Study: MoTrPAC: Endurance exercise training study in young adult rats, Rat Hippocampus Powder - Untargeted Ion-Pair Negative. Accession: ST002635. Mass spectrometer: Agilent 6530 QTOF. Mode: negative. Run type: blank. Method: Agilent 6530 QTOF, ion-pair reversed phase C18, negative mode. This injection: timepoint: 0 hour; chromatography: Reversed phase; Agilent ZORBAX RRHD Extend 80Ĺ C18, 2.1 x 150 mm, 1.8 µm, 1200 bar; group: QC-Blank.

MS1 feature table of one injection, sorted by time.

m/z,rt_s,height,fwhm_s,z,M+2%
973.052,840,9.9e2,8,-,-
1194.057,840,9.5e2,9,-,-
131.943,840,9.2e2,10,-,-
908.048,840,8.9e2,12,-,-
848.057,840,8.4e2,10,-,-
401.338,841,1.8e3,6,-,-
1087.053,841,1.5e3,18,-,-
669.013,841,1.2e3,10,-,-
955.046,841,1.2e3,17,-,-
968.069,841,1.2e3,10,-,-
956.062,841,1.1e3,8,-,-
1015.045,841,1.0e3,15,-,-
1120.053,841,9.7e2,5,-,-
979.047,841,9.2e2,9,-,-
807.036,841,9.0e2,13,-,-
1000.073,841,7.5e2,15,-,-
1127.066,842,1.9e3,6,-,-
1171.073,842,1.5e3,9,1,-
544.279,842,1.4e3,21,-,-
954.056,842,1.1e3,16,-,-
969.043,842,1.0e3,11,-,-
812.010,842,9.9e2,15,-,-
937.038,842,9.9e2,13,-,-
822.057,842,9.3e2,7,-,-
900.054,842,9.0e2,24,-,-
925.051,842,8.5e2,8,-,-
1192.080,842,8.2e2,8,-,-
874.055,842,7.8e2,11,-,-
1095.050,843,1.3e3,10,-,-
280.158,843,1.3e3,10,-,-
305.022,843,1.2e3,11,-,-
941.036,843,1.1e3,26,-,-
390.312,843,9.9e2,14,-,-
721.014,843,8.9e2,8,-,-
852.043,843,8.7e2,7,-,-
115.920,844,1.7e3,9,-,-
1159.065,844,1.6e3,14,-,-
1165.065,844,1.6e3,14,-,-
1011.044,844,1.4e3,13,-,-
255.232,844,1.4e3,18,-,-
1106.064,844,1.0e3,4,-,-
1022.054,844,9.8e2,6,-,-
936.040,844,9.6e2,8,-,-
975.035,844,9.4e2,12,-,-
839.030,844,8.8e2,7,-,-
1163.056,845,1.8e3,20,-,-
377.190,845,1.8e3,36,-,-
1075.050,845,1.7e3,14,-,-
1081.039,845,1.7e3,8,-,-
1093.053,845,1.5e3,10,-,-
1013.036,845,1.4e3,19,-,-
1161.064,845,1.4e3,7,-,-
1027.036,845,1.3e3,11,-,-
947.036,845,1.1e3,21,-,-
990.054,845,1.1e3,9,-,-
485.277,845,1.0e3,11,-,-
979.036,845,9.8e2,5,-,-
825.027,845,8.2e2,7,-,-
1179.060,846,1.7e3,15,-,-
1051.041,846,1.4e3,19,-,-
1090.052,846,1.2e3,10,-,-
1031.054,846,1.2e3,16,-,-
556.985,846,1.1e3,14,-,-
854.043,846,1.1e3,5,-,-
1126.076,846,1.1e3,11,-,-
1124.206,846,1.1e3,7,-,-
1196.055,846,1.0e3,12,-,-
718.019,846,1.0e3,10,-,-
884.049,846,8.9e2,16,-,-
765.031,846,7.4e2,7,-,-
1159.054,847,1.9e3,7,-,-
1111.051,847,1.8e3,22,-,-
1091.047,847,1.8e3,17,-,-
1049.047,847,1.7e3,15,-,-
1084.057,847,1.5e3,15,-,-
995.033,847,1.4e3,20,-,-
1048.048,847,1.3e3,11,-,-
1142.051,847,1.3e3,15,-,-
989.030,847,1.3e3,15,-,-
965.030,847,1.2e3,23,-,-
956.040,847,1.1e3,5,-,-
1024.044,847,1.0e3,12,-,-
1028.082,847,1.0e3,12,-,-
1127.052,848,1.9e3,8,-,-
997.032,848,1.5e3,22,-,-
1099.051,848,1.5e3,22,-,-
1152.053,848,1.3e3,9,-,-
1010.047,848,1.2e3,7,-,-
993.044,848,1.2e3,17,-,-
939.034,848,1.2e3,25,-,-
890.040,848,1.2e3,10,1,68
1020.053,848,1.0e3,6,-,-
961.037,848,1.0e3,15,-,-
573.311,848,9.0e2,9,-,-
905.042,848,8.2e2,12,-,-
936.030,848,7.8e2,9,-,-
1193.058,849,2.0e3,16,-,-
1113.048,849,1.9e3,13,-,-
1171.051,849,1.9e3,8,-,-
1125.047,849,1.8e3,18,-,-
1108.060,849,1.7e3,6,-,-
1122.054,849,1.7e3,12,-,-
1067.047,849,1.6e3,18,-,-
1188.062,849,1.6e3,11,-,-
415.351,849,1.6e3,7,-,-
1002.050,849,1.6e3,5,-,-
1033.031,849,1.5e3,4,-,-
1082.047,849,1.4e3,4,-,-
991.039,849,1.4e3,15,-,-
1180.071,849,1.3e3,12,-,-
1052.059,849,1.3e3,15,-,-
1040.030,849,1.3e3,11,-,-
1018.063,849,1.3e3,10,-,-
940.039,849,1.3e3,8,-,-
1003.041,849,1.3e3,6,-,-
974.058,849,1.2e3,6,-,-
1005.035,849,1.2e3,21,-,-
976.052,849,1.1e3,15,-,-
963.045,849,1.1e3,6,-,-
902.037,849,1.0e3,6,-,-
943.031,849,1.0e3,5,-,-
945.030,849,7.9e2,6,-,-
1153.052,850,2.1e3,7,-,-
1080.049,850,2.0e3,10,-,-
468.284,850,2.0e3,19,-,-
1109.046,850,1.9e3,11,1,-
472.261,850,1.9e3,9,-,-
1183.054,850,1.8e3,20,-,-
1103.049,850,1.8e3,13,-,-
1055.048,850,1.8e3,13,-,-
1139.053,850,1.7e3,20,1,-
1135.058,850,1.7e3,22,1,-
1105.043,850,1.7e3,22,-,-
1075.032,850,1.6e3,5,-,-
1047.042,850,1.6e3,7,-,-
1169.056,850,1.6e3,10,-,-
1190.067,850,1.6e3,12,1,91
1053.039,850,1.5e3,15,-,-
911.003,850,1.5e3,13,-,-
999.044,850,1.5e3,20,-,-
1096.063,850,1.5e3,11,-,-
1032.053,850,1.5e3,17,-,-
1045.048,850,1.4e3,18,1,-
1070.062,850,1.3e3,8,-,-
904.051,850,1.3e3,13,-,-
951.028,850,1.3e3,12,-,-
1016.050,850,1.3e3,14,-,-
870.049,850,1.3e3,12,-,-
924.034,850,1.1e3,13,-,-
399.322,850,1.0e3,15,-,-
927.027,850,1.0e3,8,-,-
512.307,850,9.8e2,13,-,-
929.022,850,9.2e2,10,-,-
933.035,850,9.1e2,7,-,-
897.018,850,8.8e2,12,-,-
876.035,850,8.2e2,11,-,-
1161.053,851,2.0e3,14,-,-
1175.057,851,2.0e3,16,1,-
1195.056,851,1.9e3,18,1,93
1063.044,851,1.8e3,11,-,-
1124.059,851,1.8e3,13,-,-
1173.056,851,1.7e3,19,-,-
1120.059,851,1.7e3,10,-,-
1061.046,851,1.6e3,20,1,-
1092.058,851,1.6e3,13,-,-
1012.048,851,1.6e3,17,-,-
1017.038,851,1.6e3,22,-,-
1095.039,851,1.5e3,7,-,-
1023.044,851,1.4e3,19,-,-
1116.063,851,1.4e3,15,-,-
1021.029,851,1.4e3,11,-,-
1025.040,851,1.4e3,10,-,-
977.040,851,1.4e3,19,1,-
1072.053,851,1.4e3,15,-,-
1058.052,851,1.4e3,16,-,-
1060.057,851,1.3e3,10,-,-
1009.042,851,1.3e3,17,-,-
973.039,851,1.1e3,17,-,-
930.044,851,1.1e3,5,-,-
1000.032,852,1.5e3,11,1,-
975.009,852,1.2e3,12,-,-
1088.054,853,1.7e3,16,-,-
1097.044,853,1.7e3,18,-,-
1074.057,853,1.7e3,12,-,-
1166.054,853,1.6e3,12,-,-
1134.059,853,1.6e3,19,-,-
1184.071,853,1.4e3,18,-,-
1014.048,853,1.3e3,12,-,-
934.039,853,1.3e3,14,-,-
906.033,853,9.2e2,10,-,-
954.024,854,1.8e3,5,-,-
962.997,854,1.5e3,20,-,-
991.014,854,1.2e3,7,-,-
783.065,854,9.1e2,9,-,-
1168.028,855,2.0e3,9,-,-
1147.007,855,2.0e3,7,-,-
1137.017,855,1.9e3,10,-,-
1148.044,855,1.8e3,11,-,-
918.992,855,1.6e3,15,-,-
978.016,855,1.4e3,18,-,-
959.010,855,1.2e3,10,-,-
870.016,855,8.2e2,8,-,-
1107.017,856,2.1e3,7,-,-
1176.029,856,2.0e3,9,-,-
1083.010,856,1.9e3,6,-,-
1011.009,856,1.7e3,9,-,-
1013.004,856,1.7e3,9,-,-
1090.024,856,1.7e3,9,-,-
415.341,856,1.5e3,7,-,-
952.018,856,1.4e3,7,-,-
931.007,856,1.0e3,7,-,-
1039.199,856,9.9e2,6,-,-
551.013,856,9.4e2,10,-,-
935.005,856,9.0e2,8,-,-
1070.996,857,2.0e3,8,-,-
1067.007,857,1.8e3,9,-,-
970.996,857,1.5e3,14,-,-
928.985,857,1.4e3,7,-,-
948.993,857,1.3e3,5,-,-
938.008,857,1.2e3,8,-,-
598.947,857,1.2e3,13,-,-
825.993,857,9.3e2,22,-,-
225.985,857,8.8e2,13,-,-
632.258,857,7.4e2,7,-,-
1027.002,858,2.0e3,9,-,-
1173.012,858,2.0e3,24,-,-
1053.010,858,2.0e3,9,-,-
1110.011,858,2.0e3,13,1,-
1047.007,858,1.9e3,9,-,-
1033.001,858,1.9e3,6,-,-
1064.998,858,1.9e3,18,-,-
1063.009,858,1.7e3,10,-,-
988.013,858,1.7e3,7,-,-
1024.023,858,1.7e3,7,-,-
1000.997,858,1.6e3,25,-,-
955.006,858,1.5e3,16,-,-
1009.000,858,1.5e3,15,-,-
513.978,858,1.4e3,7,-,-
595.975,858,1.2e3,10,-,-
944.015,858,1.1e3,10,-,-
910.002,858,1.1e3,26,-,-
888.008,858,1.0e3,8,-,-
491.300,858,9.9e2,8,-,-
873.000,858,8.8e2,7,-,-
598.955,858,8.8e2,9,-,-
556.966,858,8.2e2,9,-,-
1165.888,858,7.7e2,9,-,-
683.928,858,7.7e2,9,-,-
1151.014,859,2.0e3,10,-,-
1183.009,859,2.0e3,23,1,-
1114.023,859,2.0e3,9,-,-
1092.022,859,2.0e3,9,-,-
1180.027,859,2.0e3,9,-,-
1103.008,859,2.0e3,28,1,108
1012.008,859,2.0e3,25,-,-
1177.013,859,2.0e3,26,1,-
1181.014,859,2.0e3,22,-,-
1197.016,859,1.9e3,9,-,-
1125.001,859,1.9e3,12,-,-
1081.005,859,1.8e3,10,-,-
1061.001,859,1.8e3,25,-,-
1079.009,859,1.8e3,9,-,-
1075.001,859,1.8e3,20,-,-
1182.035,859,1.7e3,7,-,-
996.010,859,1.7e3,9,-,-
1004.992,859,1.6e3,13,-,-
1029.001,859,1.5e3,18,-,-
1124.159,859,1.5e3,13,-,-
978.997,859,1.5e3,6,-,-
989.004,859,1.4e3,4,-,-
512.291,859,1.4e3,9,-,-
399.308,859,1.3e3,17,-,-
956.993,859,1.2e3,23,-,-
553.989,859,1.1e3,9,-,-
131.941,859,1.1e3,11,-,-
869.001,859,9.9e2,8,-,-
1093.002,860,2.0e3,19,-,-
1000.015,860,2.0e3,4,-,-
498.276,860,2.0e3,17,-,-
1165.007,860,1.9e3,16,-,-
1114.991,860,1.9e3,9,-,-
1076.996,860,1.8e3,10,-,-
1052.991,860,1.8e3,12,-,-
957.995,860,1.8e3,10,-,-
1051.005,860,1.7e3,21,-,-
1084.990,860,1.6e3,20,-,-
1048.999,860,1.6e3,18,-,-
949.997,860,1.6e3,20,-,-
329.195,860,1.6e3,5,-,-
951.995,860,1.5e3,8,-,-
927.999,860,1.4e3,17,-,-
942.003,860,1.4e3,22,1,-
912.001,860,1.3e3,22,-,-
940.009,860,1.3e3,12,-,-
922.006,860,1.3e3,14,-,-
912.985,860,1.2e3,10,-,-
481.286,860,1.1e3,9,-,-
908.991,860,1.1e3,11,-,-
469.273,860,9.7e2,7,-,-
352.232,860,9.0e2,11,-,-
592.999,860,8.5e2,14,-,-
858.010,860,8.2e2,9,-,-
1071.006,861,2.0e3,26,-,-
266.203,861,2.0e3,6,-,-
1058.013,861,2.0e3,17,-,-
1133.008,861,1.9e3,14,-,-
976.999,861,1.9e3,11,-,-
1085.007,861,1.8e3,15,-,-
377.178,861,1.5e3,13,-,-
966.995,861,1.5e3,22,-,-
570.312,861,1.4e3,15,-,-
969.002,861,1.3e3,21,-,-
546.254,861,1.3e3,8,-,-
783.052,861,7.6e2,6,-,-
1099.002,862,2.1e3,12,1,-
1030.001,862,2.1e3,16,-,-
1024.989,862,1.9e3,5,-,-
1179.010,862,1.9e3,20,1,-
1026.987,862,1.9e3,8,-,-
990.004,862,1.8e3,22,-,-
964.000,862,1.8e3,24,1,-
1056.998,862,1.8e3,11,-,-
1002.994,862,1.6e3,7,-,-
944.978,862,1.5e3,6,-,-
513.970,862,1.4e3,9,-,-
978.979,862,1.3e3,9,-,-
635.982,862,1.1e3,9,-,-
1073.007,863,2.0e3,17,-,-
1150.013,863,1.9e3,13,-,-
995.993,863,1.8e3,8,-,-
1018.996,863,1.8e3,25,-,-
1046.989,863,1.6e3,8,-,-
1037.008,863,1.6e3,14,-,-
516.951,863,1.6e3,18,-,-
948.982,863,1.5e3,8,-,-
481.281,863,1.5e3,4,-,-
283.251,863,1.5e3,8,-,-
935.996,863,1.5e3,26,-,-
913.997,863,1.3e3,23,-,-
960.986,863,1.1e3,7,-,-
680.946,863,1.1e3,7,-,-
930.997,863,1.1e3,7,-,-
574.285,863,1.1e3,13,-,-
866.003,863,8.6e2,14,-,-
1156.012,864,2.0e3,13,-,-
1102.000,864,2.0e3,8,-,-
1079.999,864,1.9e3,5,-,-
998.000,864,1.9e3,13,-,-
1020.010,864,1.9e3,19,-,-
968.006,864,1.9e3,17,-,-
1114.007,864,1.8e3,7,-,-
1042.000,864,1.8e3,7,1,108
992.025,864,1.8e3,19,-,-
115.918,864,1.7e3,44,-,-
938.994,864,1.7e3,25,-,-
945.996,864,1.7e3,25,1,-
1016.997,864,1.6e3,17,-,-
305.011,864,1.5e3,13,-,-
915.997,864,1.3e3,13,1,-
397.124,864,1.3e3,4,-,-
510.996,864,1.2e3,9,-,-
255.223,864,1.2e3,12,-,-
910.976,864,1.2e3,9,-,-
469.266,864,1.2e3,4,-,-
933.008,864,1.1e3,22,-,-
936.981,864,1.1e3,10,-,-
912.995,864,9.9e2,10,-,-
480.908,864,9.4e2,13,-,-
874.992,864,9.1e2,22,-,-
1146.991,864,2.0e3,17,-,-
1062.990,864,2.0e3,21,-,-
1090.006,864,2.0e3,12,-,-
1068.006,864,1.8e3,20,-,-
1087.008,864,1.8e3,22,-,-
309.140,864,1.7e3,7,-,-
960.002,864,1.7e3,13,-,-
1022.004,864,1.6e3,6,-,-
925.995,864,1.5e3,16,-,-
477.934,864,1.5e3,17,-,-
586.304,864,1.5e3,9,1,-
887.985,864,1.4e3,12,1,88
595.970,864,1.3e3,9,-,-
551.298,864,1.1e3,10,-,-
900.984,864,1.1e3,12,-,-
875.999,864,1.0e3,12,-,-
880.995,864,9.8e2,12,1,94
1196.019,865,2.0e3,17,-,-
977.987,865,2.0e3,6,-,-
1198.012,865,2.0e3,24,-,-
1026.007,865,1.9e3,20,-,-
994.000,865,1.9e3,11,-,-
972.003,865,1.8e3,14,-,-
1108.996,865,1.8e3,12,-,-
1016.009,865,1.8e3,22,-,-
1094.996,865,1.8e3,12,-,-
992.000,865,1.7e3,19,-,-
962.006,865,1.7e3,25,-,-
933.993,865,1.7e3,10,-,-
974.007,865,1.7e3,25,-,-
987.002,865,1.6e3,23,-,-
